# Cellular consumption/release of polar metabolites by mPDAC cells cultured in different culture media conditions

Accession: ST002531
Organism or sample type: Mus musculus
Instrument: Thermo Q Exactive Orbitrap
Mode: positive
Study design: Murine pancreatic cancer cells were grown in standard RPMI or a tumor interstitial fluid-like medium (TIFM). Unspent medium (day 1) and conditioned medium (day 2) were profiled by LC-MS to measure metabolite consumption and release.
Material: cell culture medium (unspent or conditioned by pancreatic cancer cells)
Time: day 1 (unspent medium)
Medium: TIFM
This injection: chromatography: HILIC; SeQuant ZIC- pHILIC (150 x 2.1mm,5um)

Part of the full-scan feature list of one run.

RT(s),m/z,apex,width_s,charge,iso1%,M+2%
307,117.091,2.6e5,12,-,-,-
307,424.000,2.6e5,11,-,-,-
307,637.999,2.5e5,15,-,-,-
307,159.441,1.8e5,8,-,-,-
307,159.497,1.6e5,10,-,-,-
307,586.862,1.6e5,14,-,-,-
307,133.074,1.4e5,11,-,-,-
307,360.173,1.3e5,17,-,-,-
307,152.023,1.3e5,19,-,-,-
307,301.950,1.3e5,17,-,-,-
307,221.041,1.2e5,15,-,-,-
307,107.608,1.2e5,15,-,-,-
307,104.427,1.0e5,8,-,-,-
307,97.533,1.0e5,13,-,-,-
307,411.559,1.0e5,32,-,-,-
307,78.100,9.2e4,7,-,-,-
307,541.364,9.2e4,19,-,-,-
307,152.033,9.0e4,8,-,-,-
309,352.199,6.8e5,21,-,-,-
309,159.503,4.1e5,13,-,-,-
309,753.790,2.2e5,13,-,-,-
309,865.307,2.1e5,11,-,-,-
309,290.270,1.9e5,29,-,-,-
309,159.560,1.9e5,13,-,-,-
309,294.446,1.8e5,13,-,-,-
309,523.469,1.7e5,8,-,-,-
309,499.387,1.5e5,19,-,-,-
309,99.043,1.5e5,15,-,-,-
309,384.584,1.4e5,29,-,-,-
309,232.649,1.4e5,14,-,-,-
309,256.782,1.3e5,10,-,-,-
309,154.045,1.3e5,34,-,-,-
309,216.329,1.3e5,17,-,-,-
309,250.888,1.2e5,18,-,-,-
309,526.433,1.2e5,42,-,-,-
309,312.403,1.1e5,11,-,-,-
309,92.482,1.1e5,17,-,-,-
309,149.337,1.1e5,18,-,-,-
309,184.731,1.0e5,32,-,-,-
309,74.852,9.3e4,29,-,-,-
309,99.431,9.1e4,30,-,-,-
309,98.002,8.5e4,17,-,-,-
309,89.217,8.1e4,19,-,-,-
309,84.881,7.3e4,12,-,-,-
309,87.603,7.1e4,8,-,-,-
309,85.203,6.6e4,14,-,-,-
310,231.142,4.8e5,10,-,-,-
310,159.500,3.9e5,10,-,-,-
310,183.116,3.3e5,20,-,-,-
310,89.090,2.7e5,11,-,-,-
310,336.196,2.5e5,15,-,-,-
310,177.075,2.5e5,14,-,-,-
310,158.030,2.2e5,14,-,-,-
310,211.138,2.0e5,14,-,-,-
310,454.420,1.6e5,15,-,-,-
310,400.888,1.5e5,31,-,-,-
310,350.419,1.4e5,17,-,-,-
310,287.220,1.4e5,14,-,-,-
310,360.180,1.3e5,17,-,-,-
310,109.809,1.3e5,13,-,-,-
310,102.889,1.2e5,8,-,-,-
310,245.197,1.2e5,8,-,-,-
310,192.273,1.2e5,17,-,-,-
310,437.152,1.1e5,13,-,-,-
310,210.088,1.1e5,47,-,-,-
310,119.328,1.1e5,7,-,-,-
310,197.556,1.1e5,15,-,-,-
310,146.713,1.0e5,17,-,-,-
310,85.261,1.0e5,13,-,-,-
310,155.739,1.0e5,12,-,-,-
310,829.379,1.0e5,11,-,-,-
310,329.141,9.7e4,18,-,-,-
310,88.810,9.2e4,15,-,-,-
310,205.904,8.2e4,17,-,-,-
310,82.647,6.9e4,11,-,-,-
311,114.058,4.4e5,17,-,-,-
311,139.067,3.0e5,17,-,-,-
311,528.272,2.3e5,14,-,-,-
311,177.069,1.9e5,21,-,-,-
311,168.776,1.3e5,14,-,-,-
311,350.413,1.3e5,11,-,-,-
311,79.115,1.3e5,12,-,-,-
311,158.611,1.2e5,13,-,-,-
311,469.805,1.2e5,11,-,-,-
311,115.618,1.1e5,20,-,-,-
311,94.785,1.1e5,14,-,-,-
311,237.908,9.1e4,18,-,-,-
311,81.562,8.5e4,14,-,-,-
312,114.084,4.7e5,5,-,-,-
312,114.050,4.1e5,5,-,-,-
312,342.207,2.8e5,13,-,-,-
312,114.091,2.6e5,14,-,-,-
312,246.115,2.6e5,20,-,-,-
312,452.405,2.6e5,19,-,-,-
312,218.139,2.0e5,21,-,-,-
312,523.460,1.7e5,14,-,-,-
312,355.217,1.6e5,18,-,-,-
312,117.067,1.3e5,7,-,-,-
312,129.103,1.2e5,37,-,-,-
312,74.220,1.0e5,12,-,-,-
312,74.239,8.0e4,11,-,-,-
313,228.173,5.0e5,18,-,-,-
313,158.112,2.1e5,15,-,-,-
313,159.443,1.4e5,12,-,-,-
313,341.014,1.1e5,7,-,-,-
315,202.108,8.1e5,20,-,-,-
315,228.145,2.7e5,20,-,-,-
315,324.092,2.4e5,18,-,-,-
315,424.034,2.3e5,8,-,-,-
315,208.128,1.2e5,47,-,-,-
315,256.784,1.1e5,7,-,-,-
315,188.458,1.0e5,6,-,-,-
315,111.163,8.7e4,5,-,-,-
315,284.172,7.0e4,8,-,-,-
316,242.100,8.9e5,25,1,10,-
316,218.176,4.1e5,21,-,-,-
316,184.097,3.5e5,19,-,-,-
316,222.123,2.2e5,13,-,-,-
316,648.463,8.2e4,7,-,-,-
316,264.963,7.5e4,21,-,-,-
316,133.064,7.5e4,8,-,-,-
316,209.154,7.2e4,11,-,-,-
316,190.050,5.4e4,11,-,-,-
317,358.155,1.6e5,14,-,-,-
317,304.301,1.0e5,27,-,-,-
317,322.910,9.5e4,6,-,-,-
318,251.131,1.5e5,23,-,-,-
318,161.096,1.3e5,18,-,-,-
318,164.067,9.3e4,8,-,-,-
318,171.138,8.4e4,17,-,-,-
318,135.123,8.0e4,14,-,-,-
318,172.153,6.7e4,6,-,-,-
319,189.149,8.0e4,8,-,-,-
319,224.282,5.8e4,7,-,-,-
321,158.118,1.9e5,19,-,-,-
321,192.160,9.0e4,16,-,-,-
321,250.043,8.5e4,24,-,-,-
321,174.149,8.1e4,6,-,-,-
322,245.096,7.4e5,17,1,10,-
322,198.088,4.9e5,17,-,-,-
322,325.155,3.5e5,23,-,-,-
322,153.142,3.3e5,16,-,-,-
322,227.086,1.6e5,14,-,-,-
322,91.054,1.2e5,6,-,-,-
322,424.364,8.6e4,29,-,-,-
323,166.107,2.9e5,20,-,-,-
323,244.064,1.4e5,20,-,-,-
323,336.327,1.4e5,44,-,-,-
323,523.456,1.0e5,10,-,-,-
323,198.113,9.9e4,24,-,-,-
323,332.332,9.8e4,13,-,-,-
323,264.160,9.0e4,26,-,-,-
323,309.134,7.0e4,17,-,-,-
323,439.384,5.4e4,10,-,-,-
323,85.197,4.8e4,6,-,-,-
323,145.986,4.6e4,7,-,-,-
324,166.076,4.9e5,16,-,-,-
324,210.051,2.9e5,19,-,-,-
324,410.175,2.6e5,11,-,-,-
324,166.064,2.3e5,11,-,-,-
324,385.197,2.1e5,10,-,-,-
324,257.170,1.3e5,38,-,-,-
324,383.218,1.0e5,31,-,-,-
324,238.200,8.7e4,26,-,-,-
324,312.402,7.7e4,13,-,-,-
324,204.124,7.6e4,30,-,-,-
324,85.261,7.4e4,16,-,-,-
324,158.611,7.0e4,16,-,-,-
324,287.218,6.6e4,13,-,-,-
324,123.886,5.4e4,13,-,-,-
324,102.385,5.0e4,10,-,-,-
325,131.050,7.1e5,16,1,13,-
325,131.091,3.2e5,13,-,-,-
325,503.422,2.9e5,14,-,-,-
325,553.802,1.3e5,5,-,-,-
325,159.562,1.2e5,14,-,-,-
325,135.076,1.1e5,14,-,-,-
325,279.160,1.0e5,31,-,-,-
325,386.327,9.2e4,17,-,-,-
325,408.369,8.8e4,30,-,-,-
325,256.782,8.2e4,24,-,-,-
325,186.088,7.3e4,7,-,-,-
325,109.809,7.3e4,13,-,-,-
325,98.002,6.3e4,12,-,-,-
325,115.073,5.8e4,10,-,-,-
327,167.084,6.1e5,16,-,-,-
327,128.108,5.5e5,16,-,-,-
327,103.054,4.2e5,8,-,-,-
327,257.150,2.5e5,24,-,-,-
327,77.039,2.3e5,7,-,-,-
327,130.087,1.4e5,31,-,-,-
327,90.055,1.3e5,10,-,-,-
327,146.118,1.3e5,13,-,-,-
327,174.076,1.2e5,20,-,-,-
327,103.087,1.1e5,19,-,-,-
327,129.066,1.0e5,31,-,-,-
327,115.979,9.8e4,8,-,-,-
327,822.687,9.7e4,21,-,-,-
327,92.482,9.2e4,10,-,-,-
327,176.093,9.2e4,27,-,-,-
327,224.263,9.1e4,8,-,-,-
327,556.364,8.6e4,12,-,-,-
327,259.191,8.5e4,25,-,-,-
327,213.160,8.4e4,25,-,-,-
327,158.097,8.2e4,29,-,-,-
327,354.190,8.0e4,13,-,-,-
327,159.113,7.9e4,25,-,-,-
327,149.024,7.9e4,24,-,-,-
327,221.039,7.8e4,19,-,-,-
327,280.155,7.3e4,17,-,-,-
327,85.200,7.0e4,11,-,-,-
327,154.086,6.8e4,11,-,-,-
327,94.785,6.3e4,10,-,-,-
327,83.752,5.8e4,7,-,-,-
327,78.100,5.4e4,13,-,-,-
327,72.699,4.7e4,6,-,-,-
328,377.175,7.1e5,12,1,19,-
328,118.065,6.6e5,14,-,-,-
328,149.060,5.5e5,19,1,13,-
328,144.081,4.7e5,14,-,-,-
328,245.077,2.4e5,14,-,-,-
328,174.113,1.9e5,17,-,-,-
328,331.166,1.4e5,10,-,-,-
328,107.049,1.4e5,14,-,-,-
328,229.200,1.4e5,116,-,-,-
328,335.006,1.4e5,8,-,-,-
328,449.011,1.1e5,11,-,-,-
328,865.303,9.5e4,18,-,-,-
328,416.216,9.0e4,32,-,-,-
328,469.807,8.3e4,12,-,-,-
328,82.048,8.1e4,22,-,-,-
328,200.129,8.0e4,19,-,-,-
328,250.989,7.9e4,23,-,-,-
328,152.945,7.3e4,25,-,-,-
328,146.713,6.5e4,14,-,-,-
328,133.073,6.4e4,19,-,-,-
328,75.486,6.2e4,13,-,-,-
328,97.533,6.2e4,11,-,-,-
328,113.241,5.9e4,24,-,-,-
328,79.115,5.0e4,12,-,-,-
329,404.219,9.7e5,14,1,27,-
329,190.087,8.8e5,16,1,15,-
329,166.057,2.4e5,11,-,-,-
329,166.114,2.3e5,11,-,-,-
329,166.104,2.2e5,13,-,-,-
329,454.121,2.1e5,13,-,-,-
329,91.054,1.9e5,13,-,-,-
329,423.993,1.9e5,7,-,-,-
329,342.203,1.6e5,20,-,-,-
329,306.182,1.4e5,24,-,-,-
329,700.627,1.2e5,31,-,-,-
329,504.425,9.5e4,16,-,-,-
329,170.129,9.4e4,30,-,-,-
329,168.077,9.0e4,29,-,-,-
329,147.081,8.6e4,20,-,-,-
329,161.108,8.1e4,14,-,-,-
329,294.449,7.9e4,13,-,-,-
329,113.035,7.7e4,7,-,-,-
329,70.636,5.9e4,8,-,-,-
329,74.024,5.7e4,7,-,-,-
329,395.814,5.5e4,12,-,-,-
329,140.854,5.5e4,8,-,-,-
329,74.204,5.3e4,6,-,-,-
329,81.207,5.1e4,8,-,-,-
330,166.096,8.6e5,16,-,-,-
330,168.091,5.5e5,16,1,19,-
330,241.155,5.3e5,185,-,-,-
330,132.066,4.9e5,16,-,-,-
330,166.070,2.3e5,16,-,-,-
330,237.137,2.3e5,18,-,-,-
330,315.159,2.0e5,13,-,-,-
330,77.039,1.8e5,5,-,-,-
330,459.286,1.0e5,13,-,-,-
330,332.171,1.0e5,13,-,-,-
330,212.128,9.9e4,17,-,-,-
330,199.145,9.3e4,22,-,-,-
330,151.087,8.8e4,12,-,-,-
330,213.124,8.5e4,33,-,-,-
330,245.196,8.1e4,19,-,-,-
330,437.021,6.5e4,12,-,-,-
330,121.251,5.7e4,10,-,-,-
331,280.166,3.4e5,32,-,-,-
331,86.060,1.9e5,36,-,-,-
331,214.100,1.7e5,16,-,-,-
331,371.033,1.5e5,16,-,-,-
331,142.134,1.2e5,31,-,-,-
331,166.116,1.2e5,10,-,-,-
331,247.141,9.7e4,13,-,-,-
331,121.078,9.4e4,11,-,-,-
331,104.062,9.3e4,11,-,-,-
331,128.071,8.7e4,10,-,-,-
331,245.150,8.4e4,16,-,-,-
331,208.139,6.6e4,13,-,-,-
331,144.102,6.0e4,27,-,-,-
331,145.986,5.6e4,12,-,-,-
333,234.078,7.0e5,18,-,-,-
333,289.042,2.5e5,20,-,-,-
333,166.099,2.1e5,14,-,-,-
333,440.386,1.8e5,26,-,-,-
333,172.076,1.3e5,19,-,-,-
333,158.082,1.2e5,31,-,-,-
333,263.136,9.8e4,13,-,-,-
333,244.119,9.7e4,17,-,-,-
333,189.149,8.5e4,18,-,-,-
333,229.155,5.9e4,16,-,-,-
333,284.198,5.0e4,10,-,-,-
334,171.077,1.2e5,19,-,-,-
334,168.069,1.1e5,23,-,-,-
334,212.087,1.1e5,11,-,-,-
334,240.171,9.7e4,26,-,-,-
334,300.202,9.4e4,13,-,-,-
334,512.417,9.3e4,7,-,-,-
334,173.092,8.8e4,12,-,-,-
334,478.148,8.6e4,11,-,-,-
334,147.066,6.3e4,6,-,-,-
334,364.343,5.5e4,6,-,-,-
334,332.332,4.7e4,7,-,-,-
334,74.207,4.5e4,7,-,-,-
335,165.076,4.4e5,17,-,-,-
335,146.082,9.8e4,22,-,-,-
335,89.079,5.1e4,20,-,-,-
335,169.098,5.1e4,7,-,-,-
335,193.095,5.0e4,7,-,-,-
335,136.097,4.7e4,10,-,-,-
336,189.124,9.0e4,17,-,-,-
336,247.167,5.2e4,11,-,-,-
336,224.282,4.6e4,8,-,-,-
337,187.058,1.3e5,13,-,-,-
337,139.098,1.2e5,12,-,-,-
337,246.171,8.5e4,17,-,-,-
337,136.043,7.6e4,12,-,-,-
337,140.119,5.6e4,7,-,-,-
338,261.122,3.1e5,20,-,-,-
338,184.118,1.2e5,13,-,-,-
338,315.167,7.6e4,11,-,-,-
338,276.145,7.6e4,18,-,-,-
338,452.395,6.6e4,11,-,-,-
340,189.074,3.9e5,12,-,-,-
340,145.118,2.2e5,16,-,-,-
340,171.138,6.5e4,10,-,-,-
340,138.066,6.1e4,11,-,-,-
340,164.137,5.0e4,12,-,-,-
340,190.050,4.6e4,10,-,-,-
341,233.112,2.3e5,13,-,-,-
341,302.148,6.9e4,14,-,-,-
341,180.102,6.1e4,8,-,-,-
342,294.155,1.7e5,24,-,-,-
342,135.067,1.4e5,16,-,-,-
342,104.107,1.3e5,7,-,-,-
342,680.480,1.1e5,27,-,-,-
342,151.097,9.1e4,29,-,-,-
342,523.457,8.6e4,7,-,-,-
342,164.092,7.6e4,12,-,-,-
343,211.130,8.5e5,19,-,-,-
343,128.954,2.6e5,19,-,-,-
343,192.143,1.4e5,16,-,-,-
343,177.124,1.3e5,14,-,-,-
343,181.100,7.5e4,6,-,-,-
343,170.118,6.9e4,13,-,-,-
344,185.093,2.7e5,25,-,-,-
344,216.135,1.6e5,8,-,-,-
344,199.108,1.4e5,4,-,-,-
344,192.160,6.0e4,11,-,-,-
346,307.142,2.2e5,14,-,-,-
346,156.077,1.8e5,26,-,-,-
347,274.142,4.6e5,19,-,-,-
347,189.089,2.4e5,18,-,-,-
348,137.038,9.7e5,15,-,-,-
348,424.000,4.6e5,19,-,-,-
348,159.505,3.7e5,7,-,-,-
348,286.125,1.8e5,11,-,-,-
348,168.776,1.6e5,6,-,-,-
349,253.124,4.2e5,14,-,-,-
349,168.088,2.5e5,17,-,-,-
349,238.181,2.2e5,19,-,-,-
349,201.665,1.0e5,8,-,-,-
349,72.399,1.0e5,8,-,-,-
350,137.033,8.9e5,7,-,-,-
350,274.082,3.7e5,13,-,-,-
350,369.153,2.6e5,12,-,-,-
350,482.406,1.9e5,11,-,-,-
350,98.794,1.3e5,18,-,-,-
352,138.052,9.5e5,11,-,-,-
352,159.501,5.5e5,12,-,-,-
352,424.009,4.2e5,5,-,-,-
352,400.245,2.4e5,86,-,-,-
352,177.000,2.0e5,12,-,-,-
352,105.999,1.7e5,14,-,-,-
352,341.048,1.6e5,10,-,-,-
352,74.540,1.1e5,11,-,-,-
353,137.036,7.9e5,12,-,-,-
353,300.084,7.7e5,14,-,-,-
353,160.025,4.6e5,15,-,-,-
353,307.152,3.7e5,15,-,-,-
353,201.058,3.4e5,21,-,-,-
353,474.381,3.3e5,20,-,-,-
353,89.217,1.8e5,24,-,-,-
353,185.129,1.8e5,58,-,-,-
353,227.562,1.8e5,20,-,-,-
353,113.241,1.6e5,31,-,-,-
